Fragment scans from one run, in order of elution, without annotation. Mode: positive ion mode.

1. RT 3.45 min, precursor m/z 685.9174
strong (>30%): 685.908
medium (5-30%): 133.086 134.088 137.061 177.112 305.159 481.263 677.395 677.896 678.406

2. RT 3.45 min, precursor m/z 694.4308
strong (>30%): 133.085 177.114 393.211 437.234 685.905 686.407 686.912 688.386
medium (5-30%): 481.262 687.411

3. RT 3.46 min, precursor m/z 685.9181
strong (>30%): 685.908
medium (5-30%): 133.086 175.092 288.162 305.158 327.205 677.391 677.889 679.069 683.883

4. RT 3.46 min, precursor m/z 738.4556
strong (>30%): 730.434 738.445
medium (5-30%): 133.086 177.110 283.173 331.172 393.209 729.929 731.447 732.915

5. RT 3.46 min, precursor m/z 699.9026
strong (>30%): 696.897 697.397 697.901
medium (5-30%): 133.087 177.117 239.145 371.231 437.239 688.883 696.366

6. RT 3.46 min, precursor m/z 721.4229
strong (>30%): 718.912 719.412 719.911
medium (5-30%): 137.057 178.117 710.394 710.900 711.404 717.930 718.383

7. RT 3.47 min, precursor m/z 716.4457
strong (>30%): 716.437
medium (5-30%): 133.086 177.111 375.194 437.231 525.281 569.313 707.925 708.423 708.930

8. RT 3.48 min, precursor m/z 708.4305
strong (>30%): 708.420
medium (5-30%): 133.084 155.070 177.112 283.173 305.162 349.180 699.414 699.932 705.389

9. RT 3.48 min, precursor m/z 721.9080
strong (>30%): 718.911 719.412 719.915
medium (5-30%): 133.087 393.210 437.235 481.262 710.396 710.897 718.382

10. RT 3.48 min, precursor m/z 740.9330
strong (>30%): 133.085 738.449 738.952 740.925
medium (5-30%): 177.110 240.149 305.160 438.247 565.290 569.310

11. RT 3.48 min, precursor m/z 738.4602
strong (>30%): 133.086 199.100 287.148 321.117 349.180 437.239 525.289 729.934 730.426 732.896

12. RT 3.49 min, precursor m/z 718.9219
strong (>30%): 716.434 716.937 718.913
medium (5-30%): 133.085 393.205 437.232 707.918 708.426 710.398 710.892

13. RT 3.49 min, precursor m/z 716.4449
strong (>30%): 707.923 716.435
medium (5-30%): 133.087 305.158 349.185 481.260 569.313 657.373 708.425 710.400

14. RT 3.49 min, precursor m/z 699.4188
strong (>30%): 131.071 133.085 166.092 177.113 221.134 493.857 617.254 696.899 697.393 697.894

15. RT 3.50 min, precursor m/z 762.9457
strong (>30%): 760.462 760.962 762.938
medium (5-30%): 133.086 177.111 221.135 283.172 393.211 481.262 525.298

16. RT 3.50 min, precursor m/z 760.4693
strong (>30%): 760.459
medium (5-30%): 177.114 305.158 349.184 393.206 525.297 613.340 635.335 712.419 754.427

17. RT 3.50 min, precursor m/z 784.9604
strong (>30%): 133.084 782.477 782.971 784.953
medium (5-30%): 99.043 177.112 481.264 525.301 569.315 657.366

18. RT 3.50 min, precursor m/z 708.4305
strong (>30%): 122.070 133.089 137.059 177.111 219.137 331.169 365.140 415.253 481.259 637.325

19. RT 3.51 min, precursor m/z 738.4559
strong (>30%): 738.447
medium (5-30%): 133.086 155.074 177.111 437.234 481.262 525.293 729.932 730.435 732.409

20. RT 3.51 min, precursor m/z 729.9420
strong (>30%): 729.933
medium (5-30%): 133.083 134.089 239.148 283.178 327.196 437.230 463.257 525.289 631.196

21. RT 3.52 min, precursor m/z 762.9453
strong (>30%): 133.086 177.110 760.459 760.962 762.940
medium (5-30%): 283.171 349.191 569.315 613.345 752.461

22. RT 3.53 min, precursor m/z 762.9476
strong (>30%): 760.461 760.964 762.938
medium (5-30%): 131.071 133.084 177.112 261.133 751.948 752.450 754.417

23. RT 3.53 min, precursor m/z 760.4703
strong (>30%): 760.459
medium (5-30%): 131.065 133.087 177.112 525.287 569.309 751.941 752.455 754.421 754.926

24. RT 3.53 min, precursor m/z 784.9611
strong (>30%): 782.475 782.974 784.951
medium (5-30%): 133.087 134.091 327.201 328.203 481.264 525.282 774.490

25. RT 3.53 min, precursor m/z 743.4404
strong (>30%): 133.086 740.926 741.428
medium (5-30%): 134.086 239.153 376.201 459.277 732.421 732.914 740.393

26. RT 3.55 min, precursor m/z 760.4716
strong (>30%): 133.085 177.112 221.135 349.180 401.161 481.261 569.311 751.958 752.961 754.423

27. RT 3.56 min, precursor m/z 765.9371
strong (>30%): 762.934 763.442 763.940 765.937
medium (5-30%): 117.091 133.086 177.112 283.176 570.314 762.405

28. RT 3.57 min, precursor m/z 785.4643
strong (>30%): 782.474 782.976 785.453
medium (5-30%): 113.059 133.085 305.150 525.288 773.954 774.467 783.477

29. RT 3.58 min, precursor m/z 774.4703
strong (>30%): 125.060 155.066 177.109 181.045 331.679 377.239 383.942 459.143 491.302 547.596

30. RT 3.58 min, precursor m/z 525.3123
strong (>30%): 133.085 177.109 525.308
medium (5-30%): 459.273 495.959 517.965 518.295 521.982 522.317 523.635

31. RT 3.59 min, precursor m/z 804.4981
strong (>30%): 133.085 177.114 383.199 393.208 481.260
medium (5-30%): 99.043 115.076 254.112 254.137 281.148

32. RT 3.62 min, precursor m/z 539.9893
strong (>30%): 539.983
medium (5-30%): 133.086 177.112 221.138 311.298 503.300 510.003 519.009 532.967 536.653

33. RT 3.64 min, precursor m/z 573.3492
strong (>30%): 133.084 560.666 561.986 566.005 566.343 567.668 567.996 569.309 569.658 571.682

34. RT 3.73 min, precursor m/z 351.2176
strong (>30%): 351.216
medium (5-30%): 171.095 247.162 281.701 296.055 313.201 324.685 335.197 349.157 349.200

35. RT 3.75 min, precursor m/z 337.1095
strong (>30%): 337.105
medium (5-30%): 151.069 166.854 257.049 288.057 310.689 329.185 335.181

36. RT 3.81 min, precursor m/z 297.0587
strong (>30%): 257.247 297.056
medium (5-30%): 113.133 200.982 239.233 240.232 248.085 255.009 258.247 275.259

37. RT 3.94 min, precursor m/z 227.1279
strong (>30%): 227.124
medium (5-30%): 97.990 103.073 113.059 135.948 140.115 145.929 163.938 174.130 186.955

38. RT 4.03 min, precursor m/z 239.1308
strong (>30%): 105.033 163.075
medium (5-30%): 117.090 129.105 164.078
weak (<5%): 109.099 119.086 177.981 197.996 202.107

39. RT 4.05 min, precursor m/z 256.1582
strong (>30%): 163.075
medium (5-30%): 103.076 105.033 115.076 117.091 124.086 149.130 164.078 201.184 239.126

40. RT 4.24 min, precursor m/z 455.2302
strong (>30%): 455.225
medium (5-30%): 117.997 157.098 183.135 255.149 267.116 277.145 285.276 369.143 377.255

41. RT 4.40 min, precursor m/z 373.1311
strong (>30%): 373.126
medium (5-30%): 92.058 149.060 296.064 315.179 323.203 325.029 327.048 357.104 371.242

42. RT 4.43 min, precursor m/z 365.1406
strong (>30%): 119.090 129.067 161.143 162.002 166.089 217.090 249.094 363.174 363.204

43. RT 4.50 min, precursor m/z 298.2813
strong (>30%): 257.247
medium (5-30%): 109.101 111.118 123.115 221.222 239.236 240.237 258.250 275.255 276.257

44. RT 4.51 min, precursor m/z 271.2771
strong (>30%): 240.232 271.274
medium (5-30%): 241.236 254.246 255.250
weak (<5%): 109.107 136.006 143.108 216.174 229.219

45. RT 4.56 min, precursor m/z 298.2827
strong (>30%): 240.232
medium (5-30%): 257.249 258.249
weak (<5%): 275.255

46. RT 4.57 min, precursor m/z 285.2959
strong (>30%): 240.232
medium (5-30%): 191.180 201.190 209.135 241.231
weak (<5%): 109.103 111.118 145.123 173.150 242.242

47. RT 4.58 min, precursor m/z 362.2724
strong (>30%): 105.034 163.076 240.231 307.269 347.202 362.269
medium (5-30%): 164.081 167.178 228.175 280.958

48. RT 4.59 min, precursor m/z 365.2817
strong (>30%): 365.278
medium (5-30%): 240.230 241.237 262.217 276.146 291.275 308.275 318.300 345.045 349.205

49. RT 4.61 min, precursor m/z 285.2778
strong (>30%): 240.234
medium (5-30%): 103.072 109.107 121.099 149.134 173.156 202.190 209.195 241.235 265.251

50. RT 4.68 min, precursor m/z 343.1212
strong (>30%): 240.230 343.117
medium (5-30%): 135.042 153.021 163.077 270.052 284.069 285.071 299.085 328.091

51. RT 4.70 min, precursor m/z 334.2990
strong (>30%): 105.033 149.059 316.285 334.294
medium (5-30%): 120.062 147.042 199.139 240.229 298.270 299.276

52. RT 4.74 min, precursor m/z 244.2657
strong (>30%): 92.058 109.098 130.980 163.153 177.984 178.959 183.047 226.254 227.203 228.193

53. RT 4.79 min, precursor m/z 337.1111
strong (>30%): 147.025 147.107 257.262 275.879 293.852 335.223

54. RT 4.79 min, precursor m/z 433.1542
strong (>30%): 433.148
medium (5-30%): 163.080 289.071 299.058 317.065 341.072 345.057 346.064 373.051 418.126

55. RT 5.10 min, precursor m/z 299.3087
strong (>30%): 257.246 268.260 299.305
medium (5-30%): 137.133 239.235 258.250 265.138 269.266 275.255 282.273

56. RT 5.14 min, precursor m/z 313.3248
strong (>30%): 268.265 313.321
medium (5-30%): 95.083 105.033 106.083 149.063 165.130 248.000 269.265 290.085

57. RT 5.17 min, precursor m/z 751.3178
strong (>30%): 437.194
medium (5-30%): 107.083 119.085 135.085 188.102 263.960 283.141 303.119 438.197 439.202

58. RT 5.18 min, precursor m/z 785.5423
strong (>30%): 268.262 371.326
medium (5-30%): 269.267 372.325 373.326 437.195 438.197 515.373
weak (<5%): 393.311 458.074

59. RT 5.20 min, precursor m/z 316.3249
strong (>30%): 95.089 105.032 106.085 149.061 257.186 259.881 300.293 301.260 306.890 314.322

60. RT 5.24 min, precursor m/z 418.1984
strong (>30%): 418.192
medium (5-30%): 107.087 144.142 161.136 165.089 177.088 262.113 331.922 369.063 375.253

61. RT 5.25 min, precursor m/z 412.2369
strong (>30%): 177.090
medium (5-30%): 105.034 120.090 178.096 201.112 273.172 295.183 377.194 395.196 395.267

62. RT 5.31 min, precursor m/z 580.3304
strong (>30%): 337.103
medium (5-30%): 210.122 251.100 268.124 298.231 337.235 338.106 338.298 339.312 465.100

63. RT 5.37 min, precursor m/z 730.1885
strong (>30%): 215.023 416.063 434.074 435.082
medium (5-30%): 105.032 149.060 160.990 179.004 337.106 417.069

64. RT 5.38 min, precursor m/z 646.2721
strong (>30%): 149.059 337.104
medium (5-30%): 315.122
weak (<5%): 105.034 150.062 316.124 332.148

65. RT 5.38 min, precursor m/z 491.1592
strong (>30%): 149.059 334.096
medium (5-30%): 105.033 160.992 168.032 267.055 285.063 335.094 371.079 475.102

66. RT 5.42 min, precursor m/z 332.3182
strong (>30%): 149.059
medium (5-30%): 105.034 149.091 150.061 296.295 314.300 315.313 330.113 330.334 332.317

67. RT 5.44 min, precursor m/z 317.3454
strong (>30%): 149.059
medium (5-30%): 105.037 106.043 150.066 169.191 171.136 191.180 212.088 263.233 301.177

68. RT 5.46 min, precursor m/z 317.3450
strong (>30%): 149.060
medium (5-30%): 95.085 97.102 109.101 128.066 139.114 144.087 171.993 245.231 315.137

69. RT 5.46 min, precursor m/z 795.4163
strong (>30%): 409.195
medium (5-30%): 133.100 150.071 195.123 234.108 289.036 410.198 410.833 411.196 413.259

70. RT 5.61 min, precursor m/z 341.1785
strong (>30%): 133.064 191.105
medium (5-30%): 105.067 135.081 155.056 163.075 173.096 192.109 325.142 339.107

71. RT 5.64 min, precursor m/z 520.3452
strong (>30%): 520.339
medium (5-30%): 104.106 107.084 124.998 182.091 184.073 285.276 395.243 498.496 502.328

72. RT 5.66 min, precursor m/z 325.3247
strong (>30%): 285.276 303.287
medium (5-30%): 95.087 113.094 115.059 137.131 206.187 267.267 286.282 296.289

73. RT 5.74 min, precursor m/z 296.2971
strong (>30%): 257.247 296.293
medium (5-30%): 99.077 103.080 111.116 117.999 130.951 238.227 239.241 275.258

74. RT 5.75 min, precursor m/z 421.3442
strong (>30%): 421.339
medium (5-30%): 110.104 133.084 210.191 217.832 252.164 278.215 318.274 319.276 404.250

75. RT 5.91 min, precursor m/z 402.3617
strong (>30%): 402.358
medium (5-30%): 105.029 197.010 215.132 283.125 283.264 299.159 304.922 365.325 382.711

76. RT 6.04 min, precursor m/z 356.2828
strong (>30%): 163.076
medium (5-30%): 105.033 120.094 227.126 292.300 295.050 296.287 332.305 336.242 356.280

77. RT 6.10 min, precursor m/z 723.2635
strong (>30%): 381.108
medium (5-30%): 105.042 382.112 383.113
weak (<5%): 175.097 239.170 295.829 309.260 553.740 721.442

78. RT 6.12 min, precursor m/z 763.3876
strong (>30%): 421.232
medium (5-30%): 321.145 365.134 422.234
weak (<5%): 146.986 366.144 423.243 435.088 437.082

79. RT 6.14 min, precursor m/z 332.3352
strong (>30%): 332.330
medium (5-30%): 91.055 149.060 240.268
weak (<5%): 105.036 106.051 174.986 190.090 221.184 324.101

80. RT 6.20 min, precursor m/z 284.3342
strong (>30%): 284.332
medium (5-30%): 247.240
weak (<5%): 98.074 103.077 110.106 113.137 117.090 121.100 167.146 177.167

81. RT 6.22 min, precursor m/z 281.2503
strong (>30%): 97.104 109.105 123.118 149.023 159.115 190.043 245.228 257.045 263.238 264.245

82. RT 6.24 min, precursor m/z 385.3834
strong (>30%): 324.325 385.378
medium (5-30%): 109.108 130.049 143.106 147.078 162.902 301.081 325.327 369.227

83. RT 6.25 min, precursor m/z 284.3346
strong (>30%): 284.331
weak (<5%): 109.096 135.116 143.110 145.127 177.089 191.181 215.200 268.257 269.256

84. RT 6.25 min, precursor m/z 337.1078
strong (>30%): 337.104
medium (5-30%): 105.029 116.971 165.989 308.921 313.156 314.144 316.143 321.247 335.120

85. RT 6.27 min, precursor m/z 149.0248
strong (>30%): 149.023
medium (5-30%): 95.085 105.031 121.029
weak (<5%): 110.006 128.947 130.963 147.119

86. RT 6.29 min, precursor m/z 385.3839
strong (>30%): 324.325 383.203 385.379
medium (5-30%): 325.330
weak (<5%): 110.104 123.082 184.059 208.977 223.065 261.264

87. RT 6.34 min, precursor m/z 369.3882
strong (>30%): 369.383
medium (5-30%): 324.324
weak (<5%): 97.100 109.098 249.882 289.269 325.334 326.051 328.203 333.132

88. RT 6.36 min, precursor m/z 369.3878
strong (>30%): 369.383
medium (5-30%): 324.326
weak (<5%): 95.089 230.191 302.037 315.221 325.329 333.141 351.157 352.161

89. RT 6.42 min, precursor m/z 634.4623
strong (>30%): 165.089 248.204 253.117 339.160 340.154 413.205 453.246 500.652 617.428 618.417

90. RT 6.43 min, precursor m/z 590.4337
strong (>30%): 573.397 590.426
medium (5-30%): 133.085 147.045 177.109 279.163 335.259 447.255 448.265 574.407

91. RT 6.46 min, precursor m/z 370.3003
strong (>30%): 227.127 324.325
medium (5-30%): 95.085 103.052 111.116 121.065 325.331 333.278 335.295 368.435

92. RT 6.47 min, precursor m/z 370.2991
strong (>30%): 227.127 324.324
medium (5-30%): 91.055 127.143 131.055 133.087 159.972 165.089 215.978 229.203

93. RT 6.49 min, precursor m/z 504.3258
strong (>30%): 407.336
medium (5-30%): 102.064 124.991 209.117 239.148 359.204 408.337 424.363 485.342 498.862

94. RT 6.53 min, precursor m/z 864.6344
strong (>30%): 864.623
medium (5-30%): 113.059 133.089 283.251 302.283 401.210 577.079 774.122 803.092 847.610

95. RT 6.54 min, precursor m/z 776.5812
strong (>30%): 776.572
medium (5-30%): 150.103 177.116 283.267 302.251 302.286 353.218 505.902 759.551 760.542

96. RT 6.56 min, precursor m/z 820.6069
strong (>30%): 226.984 284.273 289.155 345.304 627.395 751.422 765.648 813.140 818.154 818.990

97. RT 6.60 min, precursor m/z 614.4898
strong (>30%): 614.482
medium (5-30%): 113.056 188.100 231.195 283.261 284.260 399.363 400.361 597.453 598.463

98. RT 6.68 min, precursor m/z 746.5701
strong (>30%): 746.565
medium (5-30%): 133.087 283.262 331.169 729.533 730.520
weak (<5%): 371.182 446.779 739.475 742.446

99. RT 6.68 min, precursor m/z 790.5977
strong (>30%): 257.013 283.263 337.116 373.180 525.282 693.469 694.480 773.562 774.560 783.503

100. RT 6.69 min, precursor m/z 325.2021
strong (>30%): 285.279 286.282
medium (5-30%): 243.241 265.246 267.265 268.269 269.136 270.137 276.179 304.289

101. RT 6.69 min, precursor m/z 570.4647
strong (>30%): 133.086 553.430 554.439
medium (5-30%): 124.077 239.084 309.200 487.198 525.277 550.279 568.016

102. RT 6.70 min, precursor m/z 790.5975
strong (>30%): 790.587
medium (5-30%): 177.091 283.264 284.267 311.295 693.464 783.003 783.512 784.016 788.788

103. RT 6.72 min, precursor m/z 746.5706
strong (>30%): 746.561
medium (5-30%): 283.261 298.090 365.831 610.352 711.469 729.529 731.535 739.493 742.466

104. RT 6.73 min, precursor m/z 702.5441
strong (>30%): 702.534
medium (5-30%): 133.085 177.108 283.263 284.265 503.316 564.355 685.510 686.521 687.520

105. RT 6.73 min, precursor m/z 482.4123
strong (>30%): 283.173 465.374
medium (5-30%): 133.085 177.111 239.152 243.153 263.131 284.173 466.382 480.345

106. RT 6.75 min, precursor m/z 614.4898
strong (>30%): 597.460 614.481
medium (5-30%): 133.086 177.112 283.263 284.262 285.275 415.256 598.463 612.345

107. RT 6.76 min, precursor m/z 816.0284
strong (>30%): 283.263 813.534 814.041
medium (5-30%): 133.083 283.173 284.267 285.266 287.149 481.264 805.527

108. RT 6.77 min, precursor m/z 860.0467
strong (>30%): 283.262 284.265 857.566 858.062 860.039
medium (5-30%): 217.105 239.150 331.174 819.997 857.978

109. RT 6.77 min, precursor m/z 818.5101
strong (>30%): 283.260 816.014 816.518
medium (5-30%): 284.268 499.361 774.452 814.545 815.034 815.484 816.957

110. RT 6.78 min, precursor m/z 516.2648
strong (>30%): 105.034 177.090
medium (5-30%): 123.047 178.097 232.129 282.202 283.266 321.169 377.191 378.197

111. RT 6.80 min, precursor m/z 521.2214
strong (>30%): 105.034 189.093 239.236 255.230 256.233 265.116 283.264 305.766 321.175 480.481

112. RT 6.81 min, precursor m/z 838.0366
strong (>30%): 283.262 284.267 835.548 836.051 838.026
medium (5-30%): 133.083 177.111 349.184 827.043 829.425

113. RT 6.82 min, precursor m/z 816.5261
strong (>30%): 283.263 813.538 814.035 814.538
medium (5-30%): 133.087 177.114 255.231 284.265 393.212 774.987

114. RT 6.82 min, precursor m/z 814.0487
strong (>30%): 283.262 814.041
medium (5-30%): 133.085 239.235 255.228 284.266 401.210 437.235 613.357 805.010

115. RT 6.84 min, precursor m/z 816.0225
strong (>30%): 283.262 813.539 814.038 816.013
medium (5-30%): 133.085 177.110 284.266 327.204 774.480 775.464

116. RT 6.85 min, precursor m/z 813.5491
strong (>30%): 283.262 813.538
medium (5-30%): 133.085 135.083 177.110 199.096 284.270 525.284 774.472 805.043

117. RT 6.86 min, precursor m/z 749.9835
strong (>30%): 283.263 284.267 747.498 747.997 749.974
medium (5-30%): 133.085 177.110 239.148 708.430 738.986

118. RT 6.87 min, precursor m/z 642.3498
strong (>30%): 135.080 191.106 283.265 475.243 642.343
medium (5-30%): 107.051 161.097 325.177 476.251 631.394

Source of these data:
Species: Homo sapiens
Mass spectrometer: maXis
Material: skin swab
Project: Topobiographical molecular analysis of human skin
